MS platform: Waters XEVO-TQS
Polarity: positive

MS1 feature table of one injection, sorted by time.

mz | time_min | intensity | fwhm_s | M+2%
170.850 | 22.62 | 4.4e6 | 32 | -
117.979 | 22.62 | 3.8e6 | 19 | -
139.230 | 22.62 | 3.6e6 | 63 | -
109.978 | 22.62 | 3.2e6 | 25 | -
137.694 | 22.62 | 3.2e6 | 25 | -
313.013 | 22.68 | 4.8e6 | 44 | -
279.280 | 22.68 | 4.7e6 | 263 | -
163.169 | 22.68 | 4.6e6 | 76 | -
210.727 | 22.68 | 4.5e6 | 51 | -
183.716 | 22.68 | 4.5e6 | 54 | -
304.883 | 22.68 | 4.1e6 | 82 | -
179.043 | 22.68 | 4.1e6 | 22 | -
151.712 | 22.68 | 3.6e6 | 19 | -
183.908 | 22.68 | 3.2e6 | 32 | -
151.968 | 22.73 | 4.4e6 | 28 | -
191.973 | 22.73 | 4.3e6 | 54 | -
145.247 | 22.73 | 3.6e6 | 25 | -
138.078 | 22.73 | 3.4e6 | 16 | -
305.076 | 22.78 | 5.6e6 | 101 | -
312.884 | 22.78 | 4.2e6 | 85 | -
312.756 | 22.78 | 4.1e6 | 22 | -
138.718 | 22.84 | 5.2e6 | 190 | -
275.312 | 22.84 | 4.8e6 | 54 | -
364.155 | 22.84 | 4.5e6 | 38 | -
226.729 | 22.84 | 3.8e6 | 41 | -
127.068 | 22.84 | 3.7e6 | 44 | -
332.727 | 22.89 | 5.2e6 | 247 | -
208.743 | 22.89 | 4.8e6 | 28 | -
181.539 | 22.89 | 4.5e6 | 63 | -
210.151 | 22.89 | 4.4e6 | 92 | -
191.205 | 22.89 | 4.1e6 | 35 | -
208.807 | 22.94 | 5.4e6 | 51 | -
126.108 | 22.94 | 4.8e6 | 130 | -
360.443 | 22.94 | 4.6e6 | 25 | -
164.257 | 22.94 | 4.0e6 | 16 | -
202.278 | 22.94 | 3.7e6 | 41 | -
313.205 | 22.94 | 3.3e6 | 28 | -
313.077 | 22.99 | 4.6e6 | 146 | -
170.786 | 22.99 | 4.3e6 | 35 | -
200.102 | 22.99 | 3.7e6 | 35 | -
155.296 | 23.05 | 5.0e6 | 70 | -
276.016 | 23.05 | 4.5e6 | 196 | -
211.751 | 23.05 | 4.2e6 | 32 | -
183.204 | 23.05 | 4.1e6 | 35 | -
295.154 | 23.05 | 4.1e6 | 28 | -
209.703 | 23.05 | 4.0e6 | 22 | -
207.207 | 23.05 | 3.7e6 | 25 | -
117.915 | 23.05 | 3.5e6 | 22 | -
191.909 | 23.05 | 3.3e6 | 41 | -
336.504 | 23.05 | 3.3e6 | 38 | -
190.757 | 23.10 | 4.8e6 | 25 | -
162.593 | 23.10 | 3.6e6 | 19 | -
228.010 | 23.15 | 4.6e6 | 89 | -
194.853 | 23.15 | 4.4e6 | 41 | -
223.977 | 23.15 | 4.0e6 | 44 | -
304.499 | 23.15 | 3.9e6 | 19 | -
199.846 | 23.15 | 3.9e6 | 28 | -
226.857 | 23.20 | 5.6e6 | 142 | -
346.297 | 23.20 | 5.2e6 | 332 | -
125.916 | 23.20 | 5.1e6 | 114 | -
135.646 | 23.20 | 4.9e6 | 38 | -
228.202 | 23.20 | 4.5e6 | 41 | -
182.820 | 23.20 | 4.5e6 | 51 | -
193.061 | 23.20 | 4.4e6 | 51 | -
210.215 | 23.20 | 3.8e6 | 19 | -
182.308 | 23.26 | 6.1e6 | 76 | -
195.109 | 23.26 | 6.0e6 | 70 | -
275.824 | 23.26 | 4.9e6 | 89 | -
191.141 | 23.26 | 4.8e6 | 35 | -
138.910 | 23.26 | 4.6e6 | 335 | -
165.025 | 23.26 | 4.2e6 | 60 | -
304.755 | 23.26 | 4.1e6 | 19 | -
336.568 | 23.26 | 3.8e6 | 35 | -
207.911 | 23.26 | 3.8e6 | 38 | -
251.821 | 23.26 | 3.7e6 | 120 | -
191.781 | 23.26 | 3.6e6 | 25 | -
276.144 | 23.26 | 3.3e6 | 28 | -
201.830 | 23.31 | 5.2e6 | 41 | -
345.465 | 23.31 | 4.5e6 | 51 | -
200.038 | 23.31 | 4.5e6 | 63 | -
154.016 | 23.31 | 4.4e6 | 51 | -
295.090 | 23.31 | 4.3e6 | 32 | -
227.241 | 23.31 | 4.1e6 | 66 | -
312.692 | 23.31 | 3.7e6 | 28 | -
192.933 | 23.31 | 3.7e6 | 41 | -
208.039 | 23.31 | 3.6e6 | 54 | -
294.898 | 23.36 | 6.1e6 | 127 | -
162.657 | 23.36 | 4.9e6 | 60 | -
312.436 | 23.36 | 4.8e6 | 136 | -
275.888 | 23.36 | 4.6e6 | 28 | -
223.721 | 23.36 | 4.5e6 | 25 | -
166.306 | 23.36 | 4.3e6 | 28 | -
153.952 | 23.36 | 4.1e6 | 57 | -
158.240 | 23.36 | 4.0e6 | 32 | -
164.769 | 23.36 | 4.0e6 | 28 | -
170.914 | 23.36 | 3.9e6 | 28 | -
127.132 | 23.36 | 3.8e6 | 22 | -
192.805 | 23.36 | 3.5e6 | 32 | -
141.854 | 23.36 | 3.5e6 | 19 | -
294.962 | 23.42 | 5.3e6 | 111 | -
150.367 | 23.42 | 5.2e6 | 108 | -
333.367 | 23.42 | 4.5e6 | 66 | -
224.105 | 23.42 | 4.4e6 | 95 | -
185.252 | 23.42 | 4.4e6 | 70 | -
126.172 | 23.42 | 4.3e6 | 51 | -
242.603 | 23.42 | 4.1e6 | 79 | -
314.101 | 23.42 | 4.0e6 | 41 | -
178.979 | 23.42 | 3.9e6 | 32 | -
138.846 | 23.47 | 5.0e6 | 351 | -
171.042 | 23.47 | 4.7e6 | 51 | -
154.080 | 23.47 | 4.5e6 | 22 | -
185.188 | 23.47 | 4.4e6 | 158 | -
190.693 | 23.47 | 4.2e6 | 32 | -
180.003 | 23.47 | 4.0e6 | 19 | -
170.850 | 23.47 | 3.9e6 | 38 | -
337.272 | 23.47 | 3.9e6 | 25 | -
363.899 | 23.52 | 5.8e6 | 348 | -
171.106 | 23.52 | 5.4e6 | 73 | -
227.946 | 23.52 | 5.0e6 | 149 | -
294.834 | 23.52 | 5.0e6 | 51 | -
223.913 | 23.52 | 4.9e6 | 155 | -
194.725 | 23.52 | 4.3e6 | 32 | -
195.045 | 23.52 | 4.1e6 | 92 | -
178.723 | 23.52 | 4.0e6 | 25 | -
125.724 | 23.52 | 3.9e6 | 32 | -
280.048 | 23.52 | 3.9e6 | 35 | -
130.141 | 23.52 | 3.9e6 | 28 | -
190.629 | 23.52 | 3.6e6 | 32 | -
275.952 | 23.57 | 5.1e6 | 149 | -
205.159 | 23.57 | 4.3e6 | 32 | -
178.787 | 23.57 | 4.1e6 | 19 | -
194.981 | 23.57 | 4.1e6 | 79 | -
210.087 | 23.63 | 5.0e6 | 237 | -
251.757 | 23.63 | 4.7e6 | 41 | -
205.031 | 23.63 | 4.7e6 | 13 | -
152.864 | 23.63 | 3.8e6 | 19 | -
245.868 | 23.63 | 3.5e6 | 22 | -
183.908 | 23.68 | 5.5e6 | 60 | -
313.013 | 23.68 | 4.8e6 | 57 | -
191.013 | 23.68 | 4.7e6 | 190 | -
122.332 | 23.68 | 4.2e6 | 35 | -
125.980 | 23.73 | 5.3e6 | 272 | -
363.707 | 23.73 | 4.8e6 | 57 | -
207.207 | 23.73 | 4.6e6 | 25 | -
336.824 | 23.73 | 4.4e6 | 60 | -
303.667 | 23.73 | 3.8e6 | 25 | -
164.705 | 23.73 | 3.8e6 | 54 | -
360.315 | 23.73 | 3.7e6 | 25 | -
138.142 | 23.73 | 3.6e6 | 16 | -
125.852 | 23.78 | 5.2e6 | 51 | -
360.251 | 23.78 | 4.2e6 | 28 | -
227.882 | 23.78 | 4.0e6 | 22 | -
295.218 | 23.78 | 3.8e6 | 38 | -
150.944 | 23.78 | 3.8e6 | 22 | -
295.026 | 23.84 | 5.2e6 | 98 | -
149.535 | 23.84 | 5.0e6 | 63 | -
152.032 | 23.84 | 4.4e6 | 70 | -
228.202 | 23.84 | 4.3e6 | 28 | -
129.949 | 23.84 | 4.0e6 | 44 | -
201.766 | 23.89 | 5.0e6 | 85 | -
279.792 | 23.89 | 4.7e6 | 25 | -
332.727 | 23.89 | 4.7e6 | 16 | -
145.247 | 23.89 | 4.6e6 | 51 | -
179.043 | 23.89 | 3.8e6 | 35 | -
305.011 | 23.89 | 3.7e6 | 47 | -
223.849 | 23.94 | 6.7e6 | 51 | -
364.027 | 23.94 | 5.6e6 | 395 | -
210.215 | 23.94 | 5.2e6 | 25 | -
211.175 | 23.94 | 5.2e6 | 79 | -
192.101 | 23.94 | 4.9e6 | 25 | -
208.743 | 23.94 | 4.9e6 | 54 | -
154.528 | 23.94 | 4.8e6 | 114 | -
190.821 | 23.94 | 4.7e6 | 111 | -
191.973 | 23.94 | 4.2e6 | 25 | -
195.109 | 23.94 | 4.2e6 | 28 | -
152.096 | 23.94 | 4.1e6 | 51 | -
209.127 | 23.94 | 3.9e6 | 57 | -
202.278 | 23.94 | 3.9e6 | 28 | -
211.943 | 23.94 | 3.8e6 | 28 | -
312.628 | 23.94 | 3.8e6 | 38 | -
125.788 | 23.94 | 3.6e6 | 35 | -
209.831 | 24.00 | 5.5e6 | 332 | -
191.077 | 24.00 | 5.2e6 | 373 | -
165.089 | 24.00 | 4.9e6 | 149 | -
165.217 | 24.00 | 4.5e6 | 38 | -
228.138 | 24.00 | 4.4e6 | 79 | -
275.312 | 24.00 | 4.4e6 | 22 | -
212.007 | 24.00 | 4.3e6 | 98 | -
171.106 | 24.00 | 4.2e6 | 19 | -
183.652 | 24.05 | 5.6e6 | 25 | -
312.821 | 24.05 | 5.1e6 | 108 | -
223.977 | 24.10 | 4.7e6 | 25 | -
223.785 | 24.10 | 4.5e6 | 133 | -
137.950 | 24.10 | 4.4e6 | 38 | -
135.582 | 24.10 | 4.0e6 | 22 | -
363.643 | 24.10 | 4.0e6 | 13 | -
141.854 | 24.10 | 4.0e6 | 22 | -
210.535 | 24.10 | 3.9e6 | 19 | -
240.939 | 24.10 | 3.5e6 | 32 | -
138.782 | 24.15 | 6.1e6 | 76 | -
279.280 | 24.15 | 4.9e6 | 57 | -
141.982 | 24.15 | 4.4e6 | 51 | -
247.788 | 24.15 | 4.3e6 | 32 | -
130.141 | 24.15 | 3.8e6 | 35 | -
172.002 | 24.15 | 3.8e6 | 25 | -
147.167 | 24.21 | 5.8e6 | 114 | -
180.515 | 24.21 | 4.5e6 | 22 | -
126.172 | 24.21 | 4.3e6 | 25 | -
168.226 | 24.21 | 4.1e6 | 51 | -
205.223 | 24.26 | 4.3e6 | 22 | -
125.916 | 24.26 | 3.8e6 | 35 | -
248.172 | 24.31 | 4.1e6 | 32 | -
201.702 | 24.36 | 3.8e6 | 13 | -
163.233 | 24.36 | 3.8e6 | 47 | -
126.940 | 24.42 | 4.5e6 | 114 | -
363.835 | 24.42 | 3.9e6 | 41 | -
303.731 | 24.47 | 4.7e6 | 28 | -
191.141 | 24.47 | 4.2e6 | 35 | -
202.214 | 24.52 | 5.0e6 | 63 | -
227.818 | 24.52 | 4.9e6 | 28 | -
130.205 | 24.52 | 4.9e6 | 25 | -
275.888 | 24.52 | 4.8e6 | 47 | -
278.512 | 24.52 | 4.7e6 | 411 | -
227.113 | 24.52 | 4.7e6 | 60 | -
142.046 | 24.52 | 4.3e6 | 25 | -
242.539 | 24.52 | 4.1e6 | 57 | -
364.091 | 24.52 | 4.1e6 | 28 | -
211.751 | 24.52 | 4.0e6 | 19 | -
150.880 | 24.52 | 3.8e6 | 32 | -
337.912 | 24.52 | 3.8e6 | 28 | -
252.781 | 24.52 | 3.6e6 | 28 | -
314.101 | 24.58 | 3.9e6 | 22 | -
251.565 | 24.63 | 4.1e6 | 19 | -
294.962 | 24.68 | 4.7e6 | 16 | -
138.910 | 24.73 | 5.3e6 | 41 | -
333.303 | 24.73 | 4.1e6 | 66 | -
